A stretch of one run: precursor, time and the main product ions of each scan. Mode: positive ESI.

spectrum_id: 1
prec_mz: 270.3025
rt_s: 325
270.303 100
267.118 1
250.913 2
248.940 2
240.990 2
234.958 3
231.118 2
226.276 2
223.189 2
219.827 2
219.099 3
212.141 2
208.007 2
197.043 2
189.025 2
186.201 13
184.190 3
182.071 3
171.033 2
156.866 2
155.030 2
150.983 2
149.035 1
147.116 2
137.110 2
120.970 1
112.004 3
80.915 3

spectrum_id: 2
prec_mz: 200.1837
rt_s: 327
200.184 100
182.815 8
181.970 8
180.943 9
176.966 8
176.016 10
158.940 14
158.898 10
141.032 12
130.941 5
129.923 11
128.924 8
128.087 14
125.962 10
120.951 8
117.930 9
102.061 10
91.022 7

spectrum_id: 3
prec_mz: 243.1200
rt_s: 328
243.120 100
231.976 7
226.167 22
223.920 7
221.157 9
208.146 5
203.874 7
200.065 7
197.059 11
191.156 5
190.938 11
185.064 11
184.811 8
177.976 8
162.982 6
161.883 6
157.039 8
152.872 7
148.993 9
146.884 9
138.981 7
135.959 6
120.062 6
113.914 7

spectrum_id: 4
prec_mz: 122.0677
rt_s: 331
122.070 100
113.936 26
112.942 3
109.916 5
100.916 3
99.918 5
95.923 3
93.042 4
92.868 2
83.028 4

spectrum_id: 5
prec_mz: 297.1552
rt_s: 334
297.156 100
295.136 5
284.108 7
282.974 5
279.215 7
278.259 6
255.820 5
251.088 6
239.121 5
232.953 6
232.909 13
232.015 7
228.949 5
224.920 5
212.850 5
188.896 5
181.065 5
171.008 4
167.087 5
165.903 4
155.153 5
148.986 5
148.878 4
139.056 6
133.075 6
130.971 4
109.073 5
84.928 15

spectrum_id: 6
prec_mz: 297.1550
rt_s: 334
297.153 100
270.937 9
261.137 8
257.241 9
250.915 7
243.092 7
242.036 10
239.840 7
239.055 9
237.033 8
229.030 10
224.892 8
223.120 11
223.080 8
221.131 8
217.930 10
214.874 7
200.961 9
196.880 8
195.890 7
193.172 9
178.983 9
166.989 9
130.004 8
125.102 9
110.078 8
97.072 8
90.947 18

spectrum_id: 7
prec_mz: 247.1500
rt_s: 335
247.146 21
228.040 7
224.915 5
220.952 6
214.899 5
214.099 7
212.126 9
210.179 3
206.116 7
204.981 4
203.120 15
165.088 9
155.973 3
147.096 7
147.055 6
127.032 5
125.061 19
124.060 100
80.915 6

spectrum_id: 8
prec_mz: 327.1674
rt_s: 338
327.163 100
325.166 13
321.986 12
301.920 11
299.925 11
297.151 16
295.897 9
290.869 13
283.154 11
279.074 10
252.926 10
247.979 12
227.861 8
224.897 8
221.025 8
214.088 10
213.077 14
189.865 9
188.896 8
185.859 9
171.898 9
154.966 9
147.059 8
138.980 10
136.023 12
111.091 8
86.944 10
76.972 20

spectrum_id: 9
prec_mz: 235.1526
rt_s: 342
235.156 100
229.975 7
222.000 7
213.106 5
210.883 7
194.946 10
193.964 7
193.104 9
192.984 6
180.089 7
179.078 7
176.983 9
172.922 8
171.944 7
170.939 12
170.840 5
165.984 12
148.941 10
133.942 15
99.958 21
81.001 5

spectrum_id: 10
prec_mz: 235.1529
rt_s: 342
235.152 100
229.977 9
215.980 10
212.940 10
211.964 6
203.041 7
195.094 7
194.844 8
194.048 13
193.977 9
192.984 5
188.980 9
185.909 10
180.090 8
179.089 13
178.060 13
169.967 8
152.085 10
150.968 6
150.908 6
117.968 13
84.930 24
79.025 16

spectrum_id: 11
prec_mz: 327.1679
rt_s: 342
308.028 29
306.943 34
305.958 13
293.084 18
286.954 27
284.131 25
283.924 32
279.970 21
279.095 29
266.068 27
265.114 28
262.913 20
244.141 29
243.938 30
227.873 29
215.040 34
193.066 22
193.040 36
188.909 24
181.060 21
181.035 21
157.876 29
151.056 28
125.070 26
110.978 29
99.012 30
76.973 100

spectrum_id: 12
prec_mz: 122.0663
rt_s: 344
122.070 100
115.914 3
114.953 2
113.936 11
112.942 9
111.943 1
109.917 7
107.042 2
106.986 2
105.030 2
99.920 3
98.909 1
97.922 1
96.934 2
81.904 2

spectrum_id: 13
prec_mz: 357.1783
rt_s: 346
357.181 100
355.335 9
350.830 12
341.229 9
340.276 9
332.295 8
329.077 8
327.951 8
327.170 20
314.941 8
314.276 10
313.125 9
308.297 9
306.899 9
304.068 7
301.162 15
249.914 8
226.933 7
194.880 11
192.900 8
182.864 10
179.091 11
176.958 9
172.008 10
113.051 8
109.069 9
93.041 8
87.025 10

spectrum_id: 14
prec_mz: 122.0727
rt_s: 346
122.071 100
118.037 1
117.931 4
113.937 17
112.939 1
110.991 2
108.923 2
100.919 3
99.917 1
97.902 1
88.921 3
81.906 4
80.912 5
79.022 2

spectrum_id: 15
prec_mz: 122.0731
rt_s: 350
122.070 100
113.936 12
113.899 2
109.917 1
106.989 2
101.899 2
99.920 5
98.926 2
94.035 2
80.911 1

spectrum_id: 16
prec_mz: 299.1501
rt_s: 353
299.147 100
282.942 32
280.222 32
276.825 45
275.875 32
257.231 39
243.042 27
241.051 38
238.067 45
237.904 38
227.980 47
225.043 37
222.847 37
200.833 33
188.936 31
188.916 36
182.949 39
168.018 24
162.888 26
143.012 28
134.968 34
126.987 23
121.074 18
114.062 17
109.073 34
95.053 37

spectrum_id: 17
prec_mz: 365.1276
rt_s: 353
365.126 100
361.958 7
330.979 8
329.078 8
320.847 7
308.273 6
307.026 7
306.907 6
303.141 7
302.964 7
296.931 12
295.052 9
289.976 8
263.042 10
251.078 6
248.831 9
222.986 8
220.842 9
215.074 9
191.898 12
175.123 6
175.005 7
164.011 6
152.925 8
123.017 19
115.935 10
104.974 6
90.947 8

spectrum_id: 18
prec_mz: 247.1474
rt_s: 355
247.148 38
242.870 5
240.892 17
237.013 7
233.139 10
231.124 9
226.106 9
212.131 9
207.003 6
202.939 5
200.157 7
194.121 9
186.840 7
185.111 8
184.917 13
168.870 6
148.066 5
124.060 100
114.888 6
110.980 5
103.012 9
80.916 6

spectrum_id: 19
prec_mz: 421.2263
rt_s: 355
421.225 100
418.961 7
400.483 8
383.391 12
361.269 8
355.996 10
354.884 7
332.053 8
322.997 8
321.133 26
295.195 7
291.120 7
284.835 8
273.903 9
258.220 7
238.163 7
223.087 9
203.028 9
199.016 8
198.899 12
169.888 9
162.898 7
158.943 8
157.081 9
153.031 9
146.963 20
126.991 9
95.057 9

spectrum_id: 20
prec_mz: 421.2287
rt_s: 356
421.228 100
419.194 6
401.148 6
396.860 6
393.941 6
380.078 7
376.954 5
375.164 6
360.896 6
355.895 7
321.138 5
267.986 6
242.982 5
227.031 6
221.044 8
220.919 6
212.992 5
203.030 6
186.926 5
165.012 7
162.997 6
146.957 12
144.981 6
140.039 6
134.904 5
132.021 5
112.997 5
98.957 6

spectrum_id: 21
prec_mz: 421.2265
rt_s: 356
421.228 100
419.183 17
410.746 8
406.329 8
399.933 8
379.843 7
373.008 7
370.824 8
361.072 7
355.993 9
351.883 8
345.967 7
345.846 10
340.957 7
323.222 8
305.871 7
250.898 7
242.822 8
224.960 7
218.125 11
204.024 7
203.026 9
188.935 7
188.895 7
181.064 7
144.989 7
143.062 6
134.871 8

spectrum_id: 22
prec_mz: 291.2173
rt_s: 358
291.220 100
289.115 7
266.816 9
255.049 6
254.903 11
251.965 9
251.119 9
249.013 8
248.937 9
238.952 4
234.932 6
233.857 8
233.111 8
225.890 9
223.901 7
209.824 11
160.901 8
156.923 7
111.052 9
107.939 6
84.928 27
84.029 9

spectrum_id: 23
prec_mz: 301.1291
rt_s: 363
301.130 100
299.121 7
299.098 7
291.031 6
288.827 6
283.184 7
279.016 7
275.070 7
274.995 11
274.874 6
271.129 8
259.890 10
242.922 6
238.866 7
211.045 8
205.914 7
204.940 9
204.913 6
202.997 6
195.011 7
187.206 11
166.018 11
141.068 8
140.934 6
130.860 8
125.034 9
109.038 8
82.913 8

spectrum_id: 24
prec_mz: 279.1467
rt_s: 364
268.950 10
263.147 8
239.115 7
225.045 8
224.891 7
221.976 6
220.081 5
216.995 4
203.084 7
196.852 4
195.893 6
193.104 5
171.120 6
167.002 7
161.970 7
155.950 6
155.121 6
151.978 5
150.006 23
149.000 100
144.996 6
133.939 8
132.856 7
127.941 8
122.046 7
121.000 5
116.034 6

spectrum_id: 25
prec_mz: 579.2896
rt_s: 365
577.189 9
576.341 13
573.139 12
547.003 10
535.476 10
534.005 10
518.215 10
508.776 11
440.876 14
425.810 14
419.243 13
406.851 9
384.841 9
335.126 9
329.974 9
322.816 11
317.978 12
305.201 11
305.117 9
302.134 9
301.129 100
293.122 12
283.101 14
175.012 9
163.053 9
156.925 9
135.057 9
119.060 9

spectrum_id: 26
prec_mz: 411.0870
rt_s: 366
411.088 100
409.193 4
393.150 4
392.959 3
380.089 2
377.030 3
371.095 3
368.135 3
367.121 3
363.989 3
359.986 3
353.848 3
352.861 3
350.891 2
339.826 3
336.035 3
326.914 5
325.945 3
324.767 3
283.104 3
267.926 3
194.991 3
192.087 3
157.999 2
151.095 3
123.093 3
113.099 5
109.038 3

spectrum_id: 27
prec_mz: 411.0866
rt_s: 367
411.087 100
394.048 3
392.900 2
385.849 3
369.250 2
365.860 2
355.055 2
353.125 3
340.859 3
321.966 2
304.948 2
293.117 2
277.178 2
264.948 2
248.086 2
247.985 3
235.052 2
226.904 2
219.155 2
191.127 3
189.095 3
188.973 2
188.890 2
171.077 2
161.857 2
154.913 2
123.056 2
113.073 2

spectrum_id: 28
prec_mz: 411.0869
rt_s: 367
411.088 100
409.275 7
409.176 10
394.849 6
390.123 5
385.897 6
374.878 5
369.194 7
368.947 6
368.406 5
357.273 7
348.901 5
348.724 6
335.182 8
321.008 5
305.092 6
297.202 6
295.783 5
279.859 6
256.789 7
240.851 6
229.805 7
226.949 5
223.082 7
218.903 5
211.089 6
193.916 7
129.028 6

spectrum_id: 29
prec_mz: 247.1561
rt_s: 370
247.154 22
243.951 6
242.990 6
240.891 6
231.982 7
228.214 7
223.903 6
222.883 5
221.135 25
213.126 10
204.818 5
198.108 8
193.035 9
189.095 11
185.104 9
176.106 6
173.037 9
172.846 7
165.089 7
160.900 7
160.879 6
158.885 9
149.071 8
148.064 14
132.862 5
124.063 100
124.041 6
97.034 9

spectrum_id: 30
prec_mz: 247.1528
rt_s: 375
230.930 7
221.131 8
214.983 9
212.127 17
207.131 20
204.824 4
188.012 6
186.813 5
176.105 17
166.990 6
166.962 11
166.098 5
165.088 4
162.897 8
145.027 10
141.032 11
135.962 6
135.096 5
125.064 17
124.061 100
121.078 9
101.921 6

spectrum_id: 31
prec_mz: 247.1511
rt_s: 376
241.889 10
232.959 5
221.134 32
220.996 10
219.003 7
212.268 14
207.888 13
207.013 10
206.119 14
205.928 13
181.067 10
176.878 13
176.044 11
166.096 13
157.951 12
150.046 10
148.063 16
143.056 14
125.064 26
124.060 100
121.915 7
107.051 12

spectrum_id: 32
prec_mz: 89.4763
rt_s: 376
87.976 6
86.973 100
83.969 13
82.965 15
77.966 22
74.964 8

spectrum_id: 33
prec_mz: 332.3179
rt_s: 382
332.321 100
330.256 8
330.146 8
329.884 8
320.940 5
310.845 7
308.902 5
305.773 8
296.890 6
288.913 5
282.861 9
280.982 8
275.004 9
261.088 12
254.856 6
249.950 10
241.261 5
240.257 7
226.972 6
186.901 10
176.881 6
164.851 7
137.074 9
126.984 6
100.046 13
95.056 7
91.020 10
82.916 4

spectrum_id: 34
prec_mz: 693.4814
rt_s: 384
693.477 100
688.814 10
672.198 10
656.690 12
653.055 10
652.232 14
626.786 11
624.028 10
612.895 10
607.241 9
595.375 9
576.033 16
559.212 9
536.965 21
513.139 9
437.109 10
400.929 9
365.796 10
357.738 10
329.901 11
282.978 12
281.921 11
278.800 10
227.078 9
175.045 10
160.971 12
132.984 12
79.021 11

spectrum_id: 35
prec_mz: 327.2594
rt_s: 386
327.260 100
325.314 10
309.169 9
308.070 9
303.898 9
303.266 13
303.061 8
280.802 9
268.933 9
265.121 9
264.890 9
255.976 13
242.914 9
222.916 12
213.127 9
190.946 8
174.078 8
163.005 8
155.041 9
152.871 12
141.935 8
140.996 9
137.104 9
123.016 16
94.988 8
81.037 8
77.971 8
76.972 14

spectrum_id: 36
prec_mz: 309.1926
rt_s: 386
309.194 100
307.161 3
303.102 6
290.875 4
288.032 6
274.878 4
269.861 3
269.143 4
254.850 5
249.990 4
249.094 3
248.932 6
229.035 4
225.885 5
221.135 8
220.920 3
204.821 4
196.919 5
193.046 2
173.043 4
164.849 3
140.939 5
137.031 8
101.031 3

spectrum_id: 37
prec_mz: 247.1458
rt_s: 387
247.147 15
239.021 7
229.077 6
221.133 39
212.124 12
206.966 6
204.827 8
203.127 9
190.939 9
188.892 4
186.803 6
185.106 13
184.929 5
177.995 8
176.979 5
158.974 7
152.039 5
125.066 8
124.060 100
114.935 8
97.072 8
91.025 6
84.929 7

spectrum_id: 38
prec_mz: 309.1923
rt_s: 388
309.190 100
307.172 5
307.142 3
307.102 2
294.995 4
287.068 3
284.876 3
279.112 4
271.991 4
267.092 3
256.083 3
249.096 3
247.891 2
243.920 4
242.910 3
235.075 2
226.949 3
221.137 3
207.866 2
206.806 3
197.105 3
190.825 3
186.854 3
164.853 3
137.030 2
129.062 4
109.071 4
80.912 4

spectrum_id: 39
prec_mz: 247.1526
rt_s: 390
223.994 4
215.118 7
212.135 9
203.137 8
203.082 6
200.087 8
196.002 8
194.114 9
189.093 18
186.901 9
185.109 8
180.101 8
177.097 5
176.105 6
174.993 8
165.091 6
157.075 5
148.058 4
126.064 6
125.061 11
124.061 100
124.016 10
120.052 8
97.069 5
84.930 5

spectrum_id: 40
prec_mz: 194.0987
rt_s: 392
194.102 100
166.997 8
164.017 14
155.953 10
155.015 10
152.927 9
148.984 10
140.925 7
135.949 10
135.018 27
123.016 10
122.078 8
97.960 12

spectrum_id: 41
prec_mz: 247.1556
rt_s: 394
247.156 21
229.002 4
222.091 5
221.131 7
213.126 7
212.130 7
210.072 6
206.120 5
203.126 11
202.094 6
194.114 7
189.097 7
184.968 6
184.814 7
152.063 8
148.066 6
124.061 100
115.925 7
114.895 7
107.033 4
87.048 6
85.035 8

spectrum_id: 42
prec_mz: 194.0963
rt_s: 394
194.099 100
182.150 8
180.207 7
177.887 8
177.110 13
176.984 8
170.952 9
164.959 7
160.904 9
153.076 8
135.020 48
130.951 10
124.064 5

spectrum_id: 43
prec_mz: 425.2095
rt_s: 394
425.213 100
423.337 6
422.330 9
411.976 10
409.232 8
393.447 5
386.709 6
379.922 6
375.192 5
367.171 5
365.189 6
363.316 6
360.009 8
357.223 7
340.013 5
293.229 6
285.913 6
282.136 6
273.717 6
251.117 8
231.129 7
226.944 7
209.055 6
191.000 6
177.934 5
174.895 6
117.973 5
81.000 5

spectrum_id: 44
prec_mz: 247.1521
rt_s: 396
247.151 22
232.836 4
231.939 3
225.082 2
224.886 3
221.133 11
206.127 3
204.120 4
203.122 5
201.144 3
188.983 3
179.066 3
176.045 5
175.914 3
175.051 3
165.096 9
148.065 6
140.963 3
137.936 2
135.912 3
127.998 5
125.063 4
124.062 100
97.070 3
81.990 4

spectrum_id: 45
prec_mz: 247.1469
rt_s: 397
242.891 4
223.903 4
221.117 6
207.919 6
203.989 6
197.050 6
194.116 9
189.097 6
186.098 8
185.111 6
181.165 6
165.093 5
148.066 7
125.057 10
124.061 100
100.942 5
80.915 6

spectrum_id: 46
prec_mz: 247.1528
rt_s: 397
247.149 14
225.000 5
224.213 2
222.904 3
222.133 5
221.133 10
218.773 5
217.055 4
213.156 5
212.125 21
206.133 7
204.877 6
203.120 15
197.065 4
194.112 11
194.060 6
189.987 3
176.110 4
165.096 6
156.957 5
148.873 3
148.064 20
146.043 6
139.124 5
125.064 11
125.048 4
124.061 100
114.937 5

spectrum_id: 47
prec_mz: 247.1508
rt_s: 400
247.153 14
240.896 5
228.133 4
223.020 2
221.133 5
220.007 5
212.121 7
207.114 6
204.871 4
203.122 12
201.874 5
200.889 5
195.029 6
194.113 6
169.999 5
158.975 5
148.063 4
124.061 100
100.044 5
83.029 5

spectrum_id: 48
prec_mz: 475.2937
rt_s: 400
475.292 23
473.235 14
450.244 15
423.797 11
422.972 10
420.234 30
419.231 100
417.092 13
403.982 18
365.175 16
364.169 13
363.167 34
358.862 16
355.839 14
350.933 12
350.875 11
342.819 11
307.101 14
274.813 11
251.032 28
208.936 10
205.972 10
183.889 11
177.107 12
173.055 12
172.094 11
167.915 12
150.867 10

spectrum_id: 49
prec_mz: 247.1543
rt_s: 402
247.152 16
221.128 4
207.106 2
206.949 3
206.119 4
204.988 5
204.875 5
203.118 11
201.846 4
197.010 4
194.113 6
189.094 5
188.939 4
184.925 3
183.052 6
171.978 6
169.060 4
162.984 6
148.059 5
135.094 3
125.064 10
124.062 100
114.923 6

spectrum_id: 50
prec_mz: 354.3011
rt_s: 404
349.320 13
332.298 16
331.290 100
320.005 12
317.082 12
314.002 12
313.276 21
311.038 12
309.139 12
298.912 12
295.270 10
295.135 11
281.089 12
270.992 11
235.112 10
224.088 11
212.903 10
179.046 16
174.978 11
173.115 10
158.946 13
135.090 11
123.040 12
117.008 12
113.053 31
100.032 12
80.917 15
76.973 20

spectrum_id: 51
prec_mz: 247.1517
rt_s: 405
247.152 18
239.103 8
238.146 3
232.051 4
226.027 3
221.134 5
220.027 3
212.126 15
207.995 5
206.127 4
204.986 3
204.063 5
203.124 7
194.113 9
189.094 7
183.117 5
170.077 3
166.961 4
153.957 3
150.114 3
148.060 8
142.990 4
139.961 4
138.984 3
133.040 5
126.066 3
125.060 5
124.060 100

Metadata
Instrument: maXis
Run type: blank
Dataset: 20200205 FecalKit LCMS Evaluation
Accession: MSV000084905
